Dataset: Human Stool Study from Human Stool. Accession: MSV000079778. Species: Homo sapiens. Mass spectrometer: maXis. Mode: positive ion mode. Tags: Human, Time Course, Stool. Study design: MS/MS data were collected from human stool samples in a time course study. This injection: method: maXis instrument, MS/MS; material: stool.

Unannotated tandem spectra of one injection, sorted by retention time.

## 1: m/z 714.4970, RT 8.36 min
large (>30%): 282.280
medium (10-30%): 300.291 283.283
small (<10%): 284.288 264.269 253.272 252.270

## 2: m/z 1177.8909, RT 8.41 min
large (>30%): 358.284 357.281
medium (10-30%): 375.292
small (<10%): 787.596 787.543 786.597 785.595 785.530 767.586 393.304 376.295 359.287 340.273 339.269

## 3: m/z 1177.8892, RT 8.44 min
large (>30%): 357.281
medium (10-30%): 787.543 786.532 785.532 375.290 358.283 339.270
small (<10%): 788.555 786.584 784.508 783.515 725.498 376.293 359.289

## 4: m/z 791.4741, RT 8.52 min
large (>30%): 437.195 377.267
medium (10-30%): 438.200 435.273 378.271
small (<10%): 439.204 437.275 436.275 379.277 375.253 303.121

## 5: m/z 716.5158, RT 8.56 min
large (>30%): 302.307 284.296
medium (10-30%): 303.311 285.302 266.286
small (<10%): 437.199 377.270 304.312 286.305 283.283 282.280 255.289 254.288 240.268

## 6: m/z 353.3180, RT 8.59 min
large (>30%): 353.317
medium (10-30%): 309.292 265.263
small (<10%): 334.322 310.292 203.182 189.168 183.111 147.119 126.081 121.108 107.087 105.069 91.056

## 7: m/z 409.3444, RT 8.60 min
large (>30%): 389.351 373.335 372.329 371.345
medium (10-30%): 390.358 357.279 354.313 280.275 225.165 159.118 149.132 147.116 110.060 107.089

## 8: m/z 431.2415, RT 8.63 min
large (>30%): 431.242 375.254 371.221 293.136 196.148 195.137 165.089 161.138 147.097 135.080 133.069 119.086 105.070 95.086

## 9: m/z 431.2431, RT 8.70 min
large (>30%): 431.242
medium (10-30%): 353.211 330.205 329.210 271.203 195.140 161.135 149.133 147.039 133.101 132.080 121.104 119.087 107.086

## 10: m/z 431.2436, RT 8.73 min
large (>30%): 431.245 373.236 169.106
medium (10-30%): 395.298 371.225 335.186 329.215 317.245 163.110 151.077 145.100 135.081 133.105 119.088

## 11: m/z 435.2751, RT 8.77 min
large (>30%): 435.274 433.257
medium (10-30%): 375.250 333.237
small (<10%): 376.260 373.238 357.238 355.229 336.330 331.225 296.155 266.173 264.262 255.208

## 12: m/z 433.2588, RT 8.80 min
large (>30%): 433.259
medium (10-30%): 431.243 119.085
small (<10%): 375.251 373.240 357.248 355.225 337.249 333.245 331.229 329.210 235.106 201.160 147.069

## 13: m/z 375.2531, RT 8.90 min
large (>30%): 375.250
medium (10-30%): 358.310 356.297 355.263 225.170 169.098 149.132 145.100 135.117 135.083 133.101 119.086 105.071 91.057

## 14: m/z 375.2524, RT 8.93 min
large (>30%): 375.252
medium (10-30%): 359.313 358.313 356.295 315.234 291.232 163.149 151.078 148.112 145.108 121.102 109.101 95.088 94.077

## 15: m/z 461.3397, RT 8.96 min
large (>30%): 461.339 443.330
medium (10-30%): 459.327 444.326 187.151 165.093 162.027 141.067 123.056 95.090
small (<10%): 177.033 147.120 145.104 122.105

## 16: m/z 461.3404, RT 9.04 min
large (>30%): 461.340 141.067
small (<10%): 443.329 401.320 205.115 187.149 165.093 162.022 144.012 142.072 123.056 122.111 96.070 95.089

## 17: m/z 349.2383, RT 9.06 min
large (>30%): 349.237 331.311
medium (10-30%): 347.306 332.318 289.217 149.109
small (<10%): 347.219 334.308 166.097 165.091 163.129 161.132 150.114 135.119

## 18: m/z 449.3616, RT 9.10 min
large (>30%): 306.737 306.234 181.118 172.113
medium (10-30%): 431.400 307.197 267.166 190.124 163.108 154.101 98.978
small (<10%): 297.228 249.156 174.108

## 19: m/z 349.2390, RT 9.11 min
large (>30%): 349.239 331.311 149.109
medium (10-30%): 332.309 172.115 121.100
small (<10%): 347.312 181.111 164.110 135.121 119.082 111.083 107.093 98.978

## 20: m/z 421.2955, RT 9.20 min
large (>30%): 421.295 419.276 370.312
medium (10-30%): 387.341 371.317
small (<10%): 388.338 370.380 369.325 335.183 162.092 161.134 146.083 136.077 135.118

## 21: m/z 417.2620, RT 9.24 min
large (>30%): 417.264 370.313 145.061
medium (10-30%): 387.333 371.313 357.253 315.228 237.222 181.110 163.073 161.137 137.134 119.090 107.085

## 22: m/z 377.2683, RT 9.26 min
large (>30%): 377.266 375.331 375.252 359.313 358.311
medium (10-30%): 360.333 315.278 313.213 217.190 131.085 124.075 119.086 98.061 95.086

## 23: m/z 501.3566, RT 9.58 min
large (>30%): 501.355
medium (10-30%): 499.377 224.087 178.085
small (<10%): 498.377 313.909 313.277 293.202 233.090 225.118 218.048 171.036 165.055 161.136

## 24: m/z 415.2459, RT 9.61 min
large (>30%): 415.245 177.089 161.128 137.058 133.105 131.087 95.088
medium (10-30%): 337.216 317.253 313.209 191.106 185.126 135.082 121.066

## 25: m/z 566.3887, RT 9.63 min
large (>30%): 165.091
medium (10-30%): 427.354 166.094
small (<10%): 353.175 295.228 293.210 219.135 205.124 191.106 179.181 177.091 151.075 137.097 135.120

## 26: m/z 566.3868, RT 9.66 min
large (>30%): 165.091
medium (10-30%): 427.355 166.094
small (<10%): 564.434 495.243 428.355 307.155 293.207 291.141 280.301 205.119 179.105 177.090 142.083

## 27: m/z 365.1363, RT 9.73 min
large (>30%): 363.335 345.325 149.107
medium (10-30%): 365.135 346.329 150.113
small (<10%): 347.321 319.194 164.135 163.123 135.086 127.085 123.120 98.978

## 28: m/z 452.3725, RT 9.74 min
large (>30%): 174.113 128.108
medium (10-30%): 298.304 280.301 189.163 175.113 147.117 146.116 140.066 137.047 136.064
small (<10%): 281.305 203.181 201.165

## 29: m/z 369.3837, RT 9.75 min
large (>30%): 369.380 353.359 352.360 163.147 145.027
medium (10-30%): 367.349 352.297 326.308 284.291 177.055 147.119 135.117 123.854 109.102

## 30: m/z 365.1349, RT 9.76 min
large (>30%): 363.334 346.327 345.326 149.107
medium (10-30%): 365.135
small (<10%): 349.326 347.333 345.379 345.229 271.207 203.182 163.126 150.113 107.086

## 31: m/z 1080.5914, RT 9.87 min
large (>30%): 1080.589
small (<10%): 685.435 516.245 432.279 412.798 376.190 319.238 300.145 230.119 208.145 204.087 169.104 155.068 111.052

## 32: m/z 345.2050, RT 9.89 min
large (>30%): 135.044
medium (10-30%): 222.183 189.123 163.078 154.122 145.101 136.050 112.076
small (<10%): 343.226 184.189 168.134 143.076 131.050 105.034

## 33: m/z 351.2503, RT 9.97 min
large (>30%): 351.249 349.303 275.156
medium (10-30%): 349.237 349.182 342.314 280.302 230.139 197.086 191.064 179.075 172.105 147.117 128.086

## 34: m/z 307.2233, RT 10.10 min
large (>30%): 149.096 137.059 111.042
medium (10-30%): 165.089 161.094 151.077 150.096 147.120 138.060 133.101 120.091 107.086 98.068 95.089

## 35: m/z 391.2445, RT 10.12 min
large (>30%): 391.244 389.353 371.338
medium (10-30%): 372.333 353.160 332.133 331.220 177.138 133.102 121.104 119.094 112.079 95.087
small (<10%): 149.106

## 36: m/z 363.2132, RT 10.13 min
large (>30%): 363.212 294.315
medium (10-30%): 361.269 345.324 301.160 295.318 211.095 108.089
small (<10%): 361.329 319.305 291.237 203.182 179.143 145.095

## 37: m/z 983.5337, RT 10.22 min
large (>30%): 983.535
small (<10%): 956.586 804.573 701.423 680.233 540.313 538.223 508.258 501.259 500.258 379.159 355.156 353.157 343.232

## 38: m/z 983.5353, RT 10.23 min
large (>30%): 983.535
small (<10%): 981.525 849.474 653.526 653.388 595.813 553.275 500.753 500.250 405.223 395.230 355.161 352.165 247.176

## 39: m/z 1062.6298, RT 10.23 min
large (>30%): 1062.629
small (<10%): 944.511 759.754 645.295 540.306 539.800 517.296 498.833 497.253 353.165 307.206 174.980 171.904 155.065

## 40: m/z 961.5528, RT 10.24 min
large (>30%): 961.555 862.484 814.484 715.410 602.330 505.272 471.292 443.298 358.211 344.196 211.143
medium (10-30%): 848.472 359.213 245.129

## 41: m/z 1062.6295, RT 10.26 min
large (>30%): 1062.628
small (<10%): 722.633 689.447 684.672 540.799 539.812 531.258 487.277 427.244 403.188 377.249 367.141 351.214 220.112

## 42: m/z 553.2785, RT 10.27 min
large (>30%): 553.277 551.349
small (<10%): 535.257 526.283 525.283 510.252 509.248 481.262 473.337 466.236 465.232 421.197 273.179 98.976

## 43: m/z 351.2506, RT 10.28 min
large (>30%): 351.247
medium (10-30%): 283.318 282.315 135.115 107.089 98.974
small (<10%): 287.031 238.134 237.053 184.115 151.029 148.090 119.083 93.086

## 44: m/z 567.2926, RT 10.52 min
large (>30%): 567.292
small (<10%): 565.365 565.238 552.263 549.283 538.247 537.248 509.321 509.280 508.281 508.112 435.264 339.220 321.235

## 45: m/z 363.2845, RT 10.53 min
large (>30%): 363.282 321.204
medium (10-30%): 361.357 361.319 361.238 357.231 339.217 269.300 268.302 241.277 205.084 171.119 163.146 119.085

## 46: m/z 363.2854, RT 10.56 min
large (>30%): 363.282
medium (10-30%): 361.359 321.207 303.199 269.302 211.094 190.127 178.130
small (<10%): 361.231 357.222 322.208 305.211 304.203 270.301

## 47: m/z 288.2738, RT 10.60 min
large (>30%): 288.274 205.190 175.147 161.132 149.132 147.118 135.117 133.100 121.102 119.085 109.101 107.084 105.070 91.054

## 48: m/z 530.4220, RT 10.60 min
large (>30%): 360.775 360.272 199.134 190.127 98.974
medium (10-30%): 530.429 439.317 379.247 361.278 321.209 208.133 197.119 191.122 181.124

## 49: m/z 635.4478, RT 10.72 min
large (>30%): 321.236 299.254 281.244
medium (10-30%): 355.211 337.208 323.290 322.238 263.233 253.249 245.223 141.126
small (<10%): 337.267 287.269 109.101

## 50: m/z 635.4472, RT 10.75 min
large (>30%): 321.235 299.254
medium (10-30%): 322.238 281.243 263.233 253.249 141.127
small (<10%): 355.210 337.266 337.205 323.289 245.224 135.116 121.101

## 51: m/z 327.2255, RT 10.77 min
large (>30%): 327.223
medium (10-30%): 300.288 187.114 151.143
small (<10%): 283.280 209.084 190.092 173.093 156.990 149.136 146.055 123.084 121.077 96.089

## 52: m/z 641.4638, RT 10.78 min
large (>30%): 299.254 281.243
medium (10-30%): 343.216 323.290 300.257 287.270 263.233 253.249 245.222 141.127 135.116
small (<10%): 282.247 161.130 121.101

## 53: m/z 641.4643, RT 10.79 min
large (>30%): 299.254 281.244
medium (10-30%): 343.217 323.289 305.280 300.258 287.270 263.234 253.249 245.223 141.127 123.116 121.100
small (<10%): 109.100

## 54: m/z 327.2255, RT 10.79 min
large (>30%): 327.226
medium (10-30%): 238.246 91.054
small (<10%): 291.207 282.285 237.079 227.092 206.109 187.108 177.059 170.156 159.096 144.997 124.125

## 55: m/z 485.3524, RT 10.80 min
large (>30%): 485.354 355.211
medium (10-30%): 373.217 337.200 208.092 162.090 144.081
small (<10%): 483.323 356.215 339.228 338.206 322.271 321.273 155.008

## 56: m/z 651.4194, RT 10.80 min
large (>30%): 373.183 371.183 353.171 321.236
medium (10-30%): 651.422 372.186 370.186 355.175 354.177 352.168 350.147 322.238 271.081 215.056

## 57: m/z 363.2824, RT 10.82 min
large (>30%): 361.268 336.335 321.236 296.326 126.066
medium (10-30%): 361.356 294.312 269.297 185.094 169.030 149.106 139.072 124.075 119.084

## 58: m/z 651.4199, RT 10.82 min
large (>30%): 371.183 353.173 321.235
medium (10-30%): 651.413 373.186 372.187 370.187 354.176 352.169 351.246
small (<10%): 369.179 334.154 322.240 215.055

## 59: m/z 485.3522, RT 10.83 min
large (>30%): 485.354 373.223 355.210 337.202 208.094
medium (10-30%): 374.226 356.213 321.271 163.091 162.088 144.081
small (<10%): 245.227 188.075 120.082

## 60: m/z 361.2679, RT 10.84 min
large (>30%): 361.265 98.975
medium (10-30%): 355.209 299.255 198.125 189.120 141.125 135.114
small (<10%): 356.212 268.300 253.251 192.117 179.120 149.131
